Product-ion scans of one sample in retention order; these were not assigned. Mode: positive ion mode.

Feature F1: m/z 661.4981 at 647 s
Ion m/z | 661.500 | 337.232 | 347.257 | 355.260 | 373.271 | 338.240 | 348.251 | 356.261 | 658.471 | 161.130 | 272.792 | 245.152 | 271.232 | 374.272 | 184.882 | 520.461 | 133.099 | 537.338 | 464.037 | 604.355 | 615.399 | 118.958
height | 100 | 73 | 20 | 16 | 6 | 5 | 5 | 4 | 4 | 3 | 3 | 3 | 3 | 3 | 3 | 2 | 2 | 2 | 2 | 2 | 2 | 2

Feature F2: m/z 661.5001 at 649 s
Ion m/z | 661.499 | 337.233 | 347.250 | 338.237 | 355.265 | 237.215 | 255.225 | 184.068 | 356.267 | 373.267 | 391.278 | 339.239 | 659.497 | 520.486 | 348.263 | 313.818 | 165.126 | 199.131 | 337.081 | 325.221 | 524.495 | 525.747
height | 100 | 47 | 10 | 9 | 8 | 4 | 3 | 3 | 3 | 3 | 3 | 2 | 2 | 2 | 2 | 2 | 2 | 2 | 2 | 2 | 2 | 2

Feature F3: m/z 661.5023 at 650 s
Ion m/z | 661.499 | 337.233 | 355.266 | 659.488 | 347.255 | 520.470 | 272.223 | 627.494 | 271.223 | 299.262 | 659.387 | 253.223 | 581.906 | 621.198 | 659.990 | 506.229 | 626.496 | 285.240 | 533.237 | 111.020 | 216.064 | 625.477
height | 100 | 33 | 21 | 14 | 12 | 9 | 7 | 6 | 6 | 6 | 5 | 5 | 5 | 5 | 5 | 4 | 4 | 4 | 4 | 4 | 4 | 4

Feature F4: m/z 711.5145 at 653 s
Ion m/z | 711.518 | 184.074 | 337.227 | 313.269 | 709.494 | 509.235 | 679.491 | 283.164 | 232.139 | 117.052 | 306.284 | 397.084 | 220.932 | 673.499 | 199.036 | 494.121 | 569.572 | 683.954 | 375.754 | 397.267 | 105.901 | 409.684
height | 100 | 8 | 8 | 8 | 8 | 6 | 6 | 5 | 5 | 5 | 5 | 5 | 5 | 5 | 4 | 4 | 4 | 4 | 4 | 4 | 4 | 4

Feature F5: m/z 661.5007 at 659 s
Ion m/z | 661.500 | 524.500 | 363.252 | 658.471 | 364.256 | 522.484 | 659.511 | 659.478 | 514.154 | 135.081 | 615.940 | 146.088 | 145.099 | 192.052 | 436.262 | 659.945 | 93.068 | 321.237 | 380.281 | 200.798 | 252.981 | 620.899
height | 100 | 6 | 3 | 3 | 3 | 2 | 2 | 2 | 2 | 2 | 2 | 1 | 1 | 1 | 1 | 1 | 1 | 1 | 1 | 1 | 1 | 1

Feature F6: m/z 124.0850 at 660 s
Ion m/z | 124.085 | 115.966 | 97.073 | 107.059 | 116.967
height | 100 | 3 | 2 | 2 | 2

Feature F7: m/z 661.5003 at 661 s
Ion m/z | 661.499 | 524.509 | 337.234 | 363.237 | 522.484 | 523.485 | 346.867 | 658.493 | 357.287 | 525.503 | 172.090 | 252.269 | 659.474 | 658.460 | 561.744 | 203.140 | 186.080 | 405.310 | 506.523 | 281.221 | 614.743 | 206.022
height | 100 | 9 | 6 | 5 | 4 | 4 | 4 | 4 | 3 | 3 | 3 | 3 | 3 | 2 | 2 | 2 | 2 | 2 | 2 | 2 | 2 | 2

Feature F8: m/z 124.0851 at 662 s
Ion m/z | 124.086 | 83.057
height | 100 | 1

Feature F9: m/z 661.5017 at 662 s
Ion m/z | 661.496 | 522.484 | 524.502 | 337.231 | 276.089 | 136.160 | 658.427 | 336.719 | 506.503 | 523.493 | 559.661 | 217.076 | 260.915 | 659.480 | 214.165 | 169.115 | 249.144 | 595.497 | 327.298 | 169.014 | 382.781 | 503.205
height | 100 | 22 | 19 | 18 | 12 | 10 | 10 | 10 | 10 | 9 | 9 | 9 | 8 | 8 | 8 | 7 | 7 | 7 | 7 | 6 | 6 | 6

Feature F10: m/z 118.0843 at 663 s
Ion m/z | 118.084 | 76.933
height | 100 | 11

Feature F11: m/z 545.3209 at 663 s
Ion m/z | 545.323 | 543.391 | 222.060 | 282.841 | 312.783 | 185.017 | 327.228 | 452.243 | 304.753 | 391.880 | 424.859 | 246.947 | 379.090 | 165.092 | 253.900 | 412.369 | 159.064 | 289.885 | 301.081 | 478.755 | 497.258 | 542.524
height | 100 | 27 | 14 | 13 | 12 | 11 | 11 | 11 | 10 | 10 | 9 | 9 | 9 | 8 | 8 | 8 | 7 | 7 | 7 | 7 | 7 | 7

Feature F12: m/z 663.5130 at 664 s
Ion m/z | 663.518 | 661.505 | 524.495 | 522.485 | 337.236 | 495.274 | 525.504 | 337.161 | 355.258 | 660.354 | 343.155 | 661.443 | 323.220 | 507.277 | 90.977 | 181.033 | 393.684 | 504.500 | 616.195 | 158.015 | 177.162 | 604.477
height | 100 | 34 | 25 | 21 | 16 | 13 | 12 | 11 | 11 | 11 | 10 | 9 | 9 | 8 | 8 | 8 | 8 | 8 | 8 | 8 | 8 | 7

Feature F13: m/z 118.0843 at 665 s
Ion m/z | 118.084 | 76.933
height | 100 | 14

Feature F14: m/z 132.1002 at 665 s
Ion m/z | 86.096 | 132.100 | 111.019 | 115.961 | 119.023 | 98.020 | 89.003 | 110.015 | 110.914
height | 100 | 81 | 35 | 26 | 15 | 11 | 9 | 8 | 6

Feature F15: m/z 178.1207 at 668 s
Ion m/z | 178.119 | 119.047 | 153.933 | 158.968 | 151.075 | 109.072 | 137.061
height | 100 | 20 | 13 | 6 | 6 | 5 | 4

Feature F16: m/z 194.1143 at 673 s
Ion m/z | 194.118 | 135.043 | 140.943 | 131.050 | 113.943
height | 100 | 36 | 11 | 7 | 5

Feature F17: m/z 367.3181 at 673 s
Ion m/z | 367.313 | 365.136 | 365.226 | 225.108 | 365.196 | 273.066 | 237.144 | 257.219 | 248.990 | 321.206 | 172.114 | 327.287 | 314.825 | 271.179 | 323.981 | 350.963 | 365.306 | 280.119 | 324.371
height | 100 | 17 | 16 | 16 | 14 | 13 | 11 | 11 | 11 | 11 | 10 | 10 | 9 | 8 | 8 | 7 | 6 | 6 | 6

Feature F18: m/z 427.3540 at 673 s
Ion m/z | 427.357 | 411.356 | 362.208 | 361.202 | 148.955 | 191.181 | 258.226 | 159.115 | 188.151 | 151.120 | 301.835 | 425.307 | 284.813 | 181.022 | 369.235 | 142.006 | 207.143 | 217.194 | 135.115 | 184.070 | 81.070 | 121.062
height | 100 | 21 | 15 | 13 | 13 | 12 | 12 | 12 | 12 | 11 | 11 | 10 | 10 | 10 | 10 | 9 | 9 | 9 | 9 | 9 | 9 | 9

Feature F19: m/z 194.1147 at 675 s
Ion m/z | 194.115 | 135.050 | 133.065 | 135.012 | 166.985 | 170.945 | 176.098
height | 100 | 14 | 10 | 8 | 7 | 6 | 3

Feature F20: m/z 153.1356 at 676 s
Ion m/z | 153.137 | 88.002 | 111.090 | 112.060 | 133.928 | 135.923 | 136.088
height | 100 | 9 | 8 | 7 | 7 | 7 | 6

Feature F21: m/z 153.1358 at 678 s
Ion m/z | 153.136 | 126.064 | 137.084
height | 100 | 12 | 10

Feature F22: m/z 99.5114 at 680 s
Ion m/z | 99.511 | 97.010 | 88.004 | 89.658
height | 100 | 31 | 14 | 11

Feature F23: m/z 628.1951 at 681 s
Ion m/z | 371.098 | 355.066 | 223.061 | 225.040 | 299.061 | 372.101 | 285.007 | 445.118 | 373.096 | 297.079 | 356.068 | 359.027 | 357.066 | 281.049 | 266.996 | 300.062 | 446.116 | 207.031 | 283.025 | 430.084 | 429.087 | 209.008
height | 100 | 59 | 49 | 39 | 39 | 31 | 27 | 24 | 20 | 18 | 18 | 17 | 14 | 11 | 10 | 10 | 9 | 9 | 7 | 7 | 7 | 7

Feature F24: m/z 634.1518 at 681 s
Ion m/z | 634.148 | 225.061 | 373.098 | 357.069 | 375.093 | 372.104 | 374.107 | 299.061 | 224.062 | 227.042 | 447.117 | 223.056 | 358.060 | 631.360 | 355.064 | 269.005 | 631.443 | 631.495 | 226.061 | 448.129 | 149.040 | 359.019
height | 100 | 21 | 21 | 18 | 13 | 11 | 10 | 9 | 9 | 8 | 7 | 7 | 7 | 6 | 6 | 5 | 5 | 5 | 5 | 5 | 5 | 5

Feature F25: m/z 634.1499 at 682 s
Ion m/z | 634.151 | 374.100 | 358.064 | 372.097 | 373.096 | 371.100 | 301.056 | 224.062 | 227.040 | 225.035 | 207.032 | 357.064 | 223.057 | 267.994 | 302.052 | 226.044 | 448.113 | 299.063 | 286.013 | 375.092 | 355.079 | 285.012
height | 100 | 13 | 12 | 11 | 11 | 9 | 8 | 7 | 7 | 7 | 7 | 5 | 5 | 5 | 5 | 5 | 4 | 4 | 4 | 4 | 4 | 4

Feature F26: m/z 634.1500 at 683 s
Ion m/z | 634.150 | 226.043 | 371.101 | 356.066 | 372.098 | 494.487 | 301.059 | 374.095 | 357.066 | 373.102 | 302.063 | 632.375 | 149.040 | 283.044 | 447.244 | 301.214 | 315.262 | 446.116 | 167.039 | 617.438 | 501.396 | 590.712
height | 100 | 25 | 20 | 19 | 17 | 14 | 13 | 13 | 13 | 12 | 12 | 10 | 9 | 8 | 8 | 7 | 7 | 7 | 7 | 6 | 6 | 6

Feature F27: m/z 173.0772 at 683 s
Ion m/z | 173.077 | 163.971 | 132.954 | 130.928 | 130.061
height | 100 | 11 | 10 | 6 | 5

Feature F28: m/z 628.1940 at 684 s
Ion m/z | 371.100 | 355.067 | 372.103 | 223.063 | 445.117 | 299.062 | 373.099 | 224.066 | 447.115 | 225.047 | 357.065 | 359.019 | 285.004 | 356.070 | 281.047 | 446.129 | 360.021 | 207.029 | 266.995 | 286.015 | 268.989 | 297.079
height | 100 | 73 | 61 | 53 | 51 | 29 | 23 | 20 | 20 | 18 | 16 | 15 | 14 | 13 | 13 | 11 | 11 | 10 | 10 | 9 | 9 | 9

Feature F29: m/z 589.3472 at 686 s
Ion m/z | 589.345 | 446.262 | 445.259 | 571.485 | 176.988 | 587.419 | 392.225 | 247.028 | 281.232 | 584.329 | 321.265 | 587.344 | 571.324 | 587.525 | 198.937 | 382.679 | 576.857 | 145.084 | 164.078 | 574.444 | 252.876 | 299.254
height | 100 | 10 | 9 | 9 | 8 | 7 | 7 | 6 | 6 | 6 | 6 | 6 | 6 | 6 | 5 | 5 | 5 | 5 | 5 | 5 | 5 | 5

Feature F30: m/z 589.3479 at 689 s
Ion m/z | 589.346 | 587.412 | 257.218 | 263.229 | 504.684 | 145.088 | 247.027 | 176.989 | 187.147 | 148.063 | 495.437 | 534.282 | 158.977 | 239.094 | 265.042 | 445.247 | 166.162 | 188.102 | 552.719 | 586.498 | 184.884 | 470.341
height | 100 | 15 | 12 | 10 | 9 | 9 | 9 | 8 | 8 | 7 | 7 | 7 | 6 | 6 | 6 | 6 | 6 | 6 | 6 | 6 | 6 | 6

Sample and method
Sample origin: Mus musculus
MS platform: maXis
Preparation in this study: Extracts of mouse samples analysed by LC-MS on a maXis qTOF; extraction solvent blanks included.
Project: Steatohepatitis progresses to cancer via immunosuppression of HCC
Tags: HCC, NAFLD, NASH
